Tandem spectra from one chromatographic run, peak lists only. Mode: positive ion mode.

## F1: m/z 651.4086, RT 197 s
data <- data.frame(Mz = c(475.340, 476.341, 475.264),
  h = c(100, 20, 7))

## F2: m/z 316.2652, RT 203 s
data <- data.frame(Mz = c(85.028, 257.173, 144.104, 145.103, 86.032, 155.143, 129.076, 95.085, 144.082),
  h = c(100, 36, 30, 13, 8, 8, 7, 6, 4))

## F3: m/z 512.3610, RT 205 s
data <- data.frame(Mz = c(184.074, 104.106, 185.075),
  h = c(100, 16, 6))

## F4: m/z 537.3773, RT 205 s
data <- data.frame(Mz = c(156.077, 492.324, 110.071, 510.333, 337.252, 528.346, 493.324, 157.080, 319.244, 511.340, 227.142, 529.346, 104.108, 446.316),
  h = c(100, 42, 37, 19, 17, 14, 11, 8, 8, 7, 5, 5, 5, 4))

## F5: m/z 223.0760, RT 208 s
data <- data.frame(Mz = c(209.014, 207.033, 190.999, 210.013, 208.028, 214.985, 171.019, 169.034, 217.002, 192.996, 192.003, 133.013, 199.995, 155.979),
  h = c(100, 76, 72, 26, 15, 14, 13, 12, 12, 11, 10, 9, 9, 9))

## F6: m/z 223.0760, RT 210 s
data <- data.frame(Mz = c(209.012, 191.002, 207.031, 169.034, 192.001, 210.016, 214.988, 208.032, 211.008, 198.992, 155.021, 193.002, 217.004, 189.022),
  h = c(100, 81, 65, 37, 30, 20, 17, 15, 13, 12, 12, 10, 8, 8))

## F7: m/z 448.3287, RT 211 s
data <- data.frame(Mz = c(309.257, 355.265, 145.101, 337.254, 310.262, 201.167, 245.152, 337.020, 213.163, 215.179, 173.131, 412.287, 393.086, 147.116),
  h = c(100, 54, 43, 25, 21, 19, 18, 17, 17, 15, 14, 13, 13, 13))

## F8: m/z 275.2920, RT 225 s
data <- data.frame(Mz = c(256.265, 106.087, 230.245, 88.075, 257.265, 102.091, 212.237, 107.094, 258.268),
  h = c(100, 28, 20, 14, 13, 11, 9, 7, 5))

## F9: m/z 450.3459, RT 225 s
data <- data.frame(Mz = c(414.299, 339.268, 201.164, 321.257, 215.179, 147.117, 161.131, 415.305, 340.273, 175.149, 213.167, 135.115, 187.148, 189.164),
  h = c(100, 59, 48, 40, 28, 25, 22, 22, 21, 20, 16, 14, 13, 12))

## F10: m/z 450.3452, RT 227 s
data <- data.frame(Mz = c(414.301, 339.268, 201.164, 321.259, 215.180, 175.149, 158.082, 161.132, 415.306, 340.271, 149.133, 147.117, 213.165, 177.128),
  h = c(100, 86, 74, 61, 49, 34, 31, 30, 27, 24, 24, 22, 19, 19))

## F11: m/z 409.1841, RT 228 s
data <- data.frame(Mz = c(339.226, 321.210, 357.233, 340.219, 237.115, 359.245, 207.058, 289.116),
  h = c(100, 40, 38, 31, 28, 21, 17, 16))

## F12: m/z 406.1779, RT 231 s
data <- data.frame(Mz = c(105.069, 121.062, 339.223, 289.096, 93.070, 123.021, 337.218, 343.212, 245.036, 319.196),
  h = c(100, 53, 26, 17, 17, 13, 12, 10, 10, 9))

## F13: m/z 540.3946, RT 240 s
data <- data.frame(Mz = c(184.073, 104.106, 125.005, 185.076, 86.097, 522.360, 339.215, 166.064),
  h = c(100, 28, 6, 6, 6, 5, 5, 5))

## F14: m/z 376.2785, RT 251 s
data <- data.frame(Mz = c(292.202, 302.187, 209.130, 293.188, 275.176, 208.145, 218.130, 303.190, 219.113, 210.131, 274.193, 358.256, 126.056, 125.073),
  h = c(100, 97, 74, 49, 38, 28, 24, 18, 9, 8, 8, 7, 7, 7))

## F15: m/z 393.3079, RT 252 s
data <- data.frame(Mz = c(376.259, 302.185, 377.263, 292.203, 293.186, 209.127),
  h = c(100, 17, 15, 14, 10, 6))

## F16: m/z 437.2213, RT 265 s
data <- data.frame(Mz = c(339.218, 339.189, 290.181),
  h = c(100, 48, 37))

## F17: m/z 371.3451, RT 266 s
data <- data.frame(Mz = c(268.263, 269.267),
  h = c(100, 16))

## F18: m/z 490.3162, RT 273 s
data <- data.frame(Mz = c(431.217, 104.106, 285.243, 146.983, 432.222, 184.074, 286.245, 86.098, 176.989, 211.205, 450.288, 216.975, 296.946, 162.944),
  h = c(100, 50, 38, 22, 22, 15, 14, 7, 7, 6, 5, 5, 4, 4))

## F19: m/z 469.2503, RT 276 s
data <- data.frame(Mz = c(184.075, 104.108, 125.001, 185.076, 285.245),
  h = c(100, 13, 13, 8, 4))

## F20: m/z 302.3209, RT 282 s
data <- data.frame(Mz = c(284.295, 258.279, 106.087, 285.293, 240.273),
  h = c(100, 50, 30, 21, 20))

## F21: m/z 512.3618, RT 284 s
data <- data.frame(Mz = c(184.074, 104.107, 124.998, 185.078),
  h = c(100, 22, 8, 5))

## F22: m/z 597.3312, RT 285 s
data <- data.frame(Mz = c(337.275, 338.277, 155.012, 137.133, 109.100, 481.234, 107.086, 335.078, 339.277, 127.039, 161.133),
  h = c(100, 28, 19, 6, 6, 6, 6, 5, 4, 4, 4))

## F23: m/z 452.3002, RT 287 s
data <- data.frame(Mz = c(311.257, 280.261, 184.076, 237.221, 135.115, 312.261, 95.083, 123.122, 155.014, 341.240, 173.021, 98.983, 343.244, 220.212),
  h = c(100, 21, 19, 8, 8, 8, 7, 6, 6, 6, 5, 5, 5, 5))

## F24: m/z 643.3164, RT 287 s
data <- data.frame(Mz = c(283.019, 463.223, 265.008, 481.231, 602.019, 176.991, 203.053, 357.058, 361.271, 401.259, 464.233, 203.181, 482.235, 176.110),
  h = c(100, 52, 47, 28, 28, 28, 19, 17, 17, 15, 12, 9, 9, 7))

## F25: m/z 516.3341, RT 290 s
data <- data.frame(Mz = c(457.232, 104.106, 311.259, 146.981, 184.074, 458.234, 312.263),
  h = c(100, 30, 25, 25, 23, 19, 7))

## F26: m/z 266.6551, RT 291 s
data <- data.frame(Mz = c(184.074, 190.963, 216.979, 104.107, 172.954, 124.999, 149.014, 228.974, 198.969, 112.990, 136.931, 180.956, 154.945, 118.920),
  h = c(100, 44, 42, 29, 27, 18, 12, 12, 11, 11, 10, 9, 9, 8))

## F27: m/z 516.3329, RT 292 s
data <- data.frame(Mz = c(457.233, 104.106, 311.257, 458.235, 146.981, 184.073, 86.096, 476.312, 312.265, 459.232),
  h = c(100, 39, 28, 23, 23, 19, 5, 5, 5, 4))

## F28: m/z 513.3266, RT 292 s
data <- data.frame(Mz = c(457.232, 104.107, 311.258, 146.982, 476.310, 184.073, 447.182, 476.249, 458.235, 216.979, 86.095, 311.184, 477.313),
  h = c(100, 45, 42, 29, 12, 12, 9, 7, 6, 6, 5, 5, 4))

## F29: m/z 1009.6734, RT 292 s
data <- data.frame(Mz = c(516.305, 104.107, 457.235, 517.315, 494.319, 458.240, 518.315, 105.105, 274.092, 893.300, 184.083, 622.038, 476.318, 138.061),
  h = c(100, 58, 51, 19, 13, 12, 11, 10, 9, 6, 6, 6, 5, 5))

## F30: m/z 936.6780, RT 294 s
data <- data.frame(Mz = c(129.099, 159.093, 204.085, 918.617, 156.082, 104.105, 130.061, 230.077, 528.338, 901.614, 919.634, 510.336, 851.662, 210.154),
  h = c(100, 88, 88, 87, 85, 80, 54, 54, 53, 53, 50, 48, 45, 45))

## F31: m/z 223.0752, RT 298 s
data <- data.frame(Mz = c(209.012, 207.033, 191.002, 192.001, 169.031, 189.025, 151.025, 214.982, 210.014, 213.005),
  h = c(100, 60, 32, 21, 21, 19, 16, 12, 12, 12))

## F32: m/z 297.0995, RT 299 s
data <- data.frame(Mz = c(283.032, 267.001, 225.044, 281.052, 284.032, 268.001, 268.999, 265.021, 285.027, 248.989, 227.026, 207.036, 226.045, 229.004),
  h = c(100, 62, 54, 35, 34, 29, 23, 22, 19, 18, 14, 12, 11, 9))

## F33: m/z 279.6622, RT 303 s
data <- data.frame(Mz = c(184.073, 190.964, 216.979, 124.999, 240.097, 104.106, 198.968, 136.931, 181.024, 185.080, 162.945, 154.943, 180.958, 86.096),
  h = c(100, 50, 47, 40, 22, 20, 20, 18, 18, 13, 11, 11, 10, 10))

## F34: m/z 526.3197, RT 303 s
data <- data.frame(Mz = c(385.275, 184.073, 186.077, 185.076, 131.085, 386.276, 133.100, 117.069, 145.099, 119.083, 125.002, 173.131, 105.067, 91.052),
  h = c(100, 99, 42, 42, 21, 20, 19, 17, 17, 15, 9, 9, 9, 9))

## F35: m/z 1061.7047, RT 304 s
data <- data.frame(Mz = c(542.322, 483.248, 543.325, 146.982, 484.250, 337.275, 544.330, 184.074),
  h = c(100, 46, 27, 11, 10, 6, 5, 5))

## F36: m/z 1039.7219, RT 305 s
data <- data.frame(Mz = c(184.073, 520.341, 521.342, 185.076, 542.319),
  h = c(100, 36, 11, 5, 4))

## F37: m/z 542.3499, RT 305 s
data <- data.frame(Mz = c(184.074, 146.982, 337.273, 483.251),
  h = c(100, 17, 12, 6))

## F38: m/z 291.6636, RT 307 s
data <- data.frame(Mz = c(184.074, 216.978, 104.108, 125.001, 190.964, 198.968, 162.948, 180.960, 112.991, 228.979, 98.987, 154.941, 172.951, 136.931),
  h = c(100, 29, 27, 26, 25, 18, 13, 8, 7, 7, 7, 7, 7, 7))

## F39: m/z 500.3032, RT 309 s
data <- data.frame(Mz = c(457.234, 337.271, 195.002, 458.229, 439.220, 377.272, 473.195, 338.276, 440.222, 120.963, 378.279, 458.179, 157.114, 419.278),
  h = c(100, 41, 32, 22, 18, 10, 10, 9, 7, 6, 6, 6, 5, 5))

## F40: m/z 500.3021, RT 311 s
data <- data.frame(Mz = c(457.234, 337.275, 473.199, 195.003, 458.237, 474.201, 377.268, 439.220, 338.276, 176.995, 228.980, 459.243, 95.086),
  h = c(100, 37, 29, 22, 21, 13, 12, 11, 7, 6, 5, 5, 4))

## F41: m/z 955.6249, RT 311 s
data <- data.frame(Mz = c(337.274, 478.292, 460.284, 338.279, 479.299, 417.238, 306.280, 461.285, 216.065),
  h = c(100, 73, 22, 20, 18, 6, 5, 5, 5))

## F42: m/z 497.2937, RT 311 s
data <- data.frame(Mz = c(457.233, 184.073, 473.200, 337.275, 474.204, 455.189, 337.207, 439.225, 195.005, 190.967, 377.265, 124.999, 185.073, 104.105),
  h = c(100, 88, 76, 46, 20, 18, 17, 17, 14, 12, 11, 10, 9, 8))

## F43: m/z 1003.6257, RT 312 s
data <- data.frame(Mz = c(502.294, 361.275, 524.274, 503.296, 526.292, 484.285, 362.279, 385.275, 337.273, 478.284, 508.288, 500.277, 287.241, 216.063),
  h = c(100, 81, 40, 34, 30, 28, 28, 28, 19, 19, 18, 17, 16, 15))

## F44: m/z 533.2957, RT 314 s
data <- data.frame(Mz = c(184.075, 479.185, 497.197, 104.107, 343.196, 480.192, 498.198, 185.078, 246.995, 520.345, 503.336, 228.976, 361.192, 337.272),
  h = c(100, 63, 62, 42, 33, 22, 21, 18, 18, 18, 13, 12, 12, 10))

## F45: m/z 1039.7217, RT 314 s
data <- data.frame(Mz = c(520.340, 521.344, 184.073, 104.107, 502.330, 522.346),
  h = c(100, 27, 22, 10, 5, 4))

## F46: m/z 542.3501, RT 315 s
data <- data.frame(Mz = c(483.248, 104.106, 484.252, 184.073, 146.982, 337.274, 502.329),
  h = c(100, 32, 27, 27, 22, 16, 4))

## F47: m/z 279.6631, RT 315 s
data <- data.frame(Mz = c(184.074, 190.963, 216.979, 104.107, 124.999, 172.953, 198.969, 112.991, 228.978, 149.013, 136.931, 162.948, 180.960, 131.001),
  h = c(100, 53, 51, 42, 29, 26, 21, 21, 20, 16, 15, 13, 13, 11))

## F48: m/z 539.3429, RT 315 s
data <- data.frame(Mz = c(483.249, 104.107, 146.982, 337.275, 502.330, 473.200, 337.206, 184.074, 484.254),
  h = c(100, 40, 19, 17, 10, 10, 8, 8, 7))

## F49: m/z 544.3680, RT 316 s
data <- data.frame(Mz = c(184.074, 104.106, 483.249, 124.999, 484.253, 185.077, 146.981),
  h = c(100, 20, 19, 6, 6, 6, 4))

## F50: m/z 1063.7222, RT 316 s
data <- data.frame(Mz = c(520.340, 544.339, 184.074, 542.323, 104.107, 521.344, 545.343, 483.249, 543.326, 502.330, 546.347, 526.331, 522.346),
  h = c(100, 94, 46, 31, 28, 27, 26, 15, 11, 6, 5, 5, 4))

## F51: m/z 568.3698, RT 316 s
data <- data.frame(Mz = c(184.074, 104.107, 507.248, 185.077, 508.252, 125.000),
  h = c(100, 20, 18, 6, 6, 5))

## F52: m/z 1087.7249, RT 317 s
data <- data.frame(Mz = c(544.339, 184.073, 545.343, 104.107, 520.340, 542.323, 568.339, 566.321, 483.249, 507.248, 567.324, 543.323, 521.344, 569.343),
  h = c(100, 36, 29, 25, 24, 21, 20, 19, 10, 9, 8, 7, 6, 6))

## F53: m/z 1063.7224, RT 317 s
data <- data.frame(Mz = c(520.340, 544.340, 184.074, 104.107, 545.344, 521.344, 542.322, 483.250, 526.328, 543.329, 546.349, 502.329, 522.347),
  h = c(100, 94, 54, 34, 29, 27, 19, 10, 6, 6, 5, 5, 4))

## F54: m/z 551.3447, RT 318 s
data <- data.frame(Mz = c(104.107, 184.075, 502.329, 343.197, 240.102, 526.325, 497.200, 337.199, 473.198, 216.981, 479.185, 483.249, 228.980, 337.274),
  h = c(100, 45, 25, 21, 21, 21, 20, 20, 17, 15, 12, 11, 10, 9))

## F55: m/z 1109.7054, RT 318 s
data <- data.frame(Mz = c(566.322, 507.248, 104.107, 567.325, 508.251, 568.332, 544.340, 542.322, 184.075),
  h = c(100, 58, 36, 29, 15, 11, 8, 7, 6))

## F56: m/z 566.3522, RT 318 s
data <- data.frame(Mz = c(507.249, 184.074, 104.107, 508.251, 146.982, 343.197, 509.254, 86.097, 361.274, 125.001, 185.077),
  h = c(100, 94, 56, 33, 30, 7, 6, 6, 6, 5, 4))

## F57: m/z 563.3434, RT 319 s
data <- data.frame(Mz = c(507.249, 104.106, 184.072, 146.980, 343.194, 508.257, 86.094, 526.342, 203.046, 216.982, 361.270, 463.215),
  h = c(100, 32, 24, 14, 10, 7, 6, 5, 4, 4, 4, 4))

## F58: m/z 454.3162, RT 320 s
data <- data.frame(Mz = c(313.276, 314.279, 257.247, 282.276, 239.242, 216.057, 219.214, 110.106, 275.262, 207.025),
  h = c(100, 23, 16, 12, 6, 6, 5, 5, 5, 4))

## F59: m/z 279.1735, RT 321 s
data <- data.frame(Mz = c(149.023, 150.027, 184.072, 121.029, 190.962, 216.979, 151.029),
  h = c(100, 12, 10, 10, 6, 6, 4))

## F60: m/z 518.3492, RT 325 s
data <- data.frame(Mz = c(184.073, 313.274, 146.981, 459.247, 104.106, 314.278, 460.250, 240.100, 124.999, 185.075),
  h = c(100, 74, 58, 34, 17, 16, 10, 6, 5, 4))

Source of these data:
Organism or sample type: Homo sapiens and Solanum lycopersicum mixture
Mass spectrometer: maXis
Run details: material: mixture of human serum (NIST SRM 1950), human fecal extracts and tomato seedling extract; serum percent: 100; extract: 70/30 methanol/water, SPE Oasis HLB
Study: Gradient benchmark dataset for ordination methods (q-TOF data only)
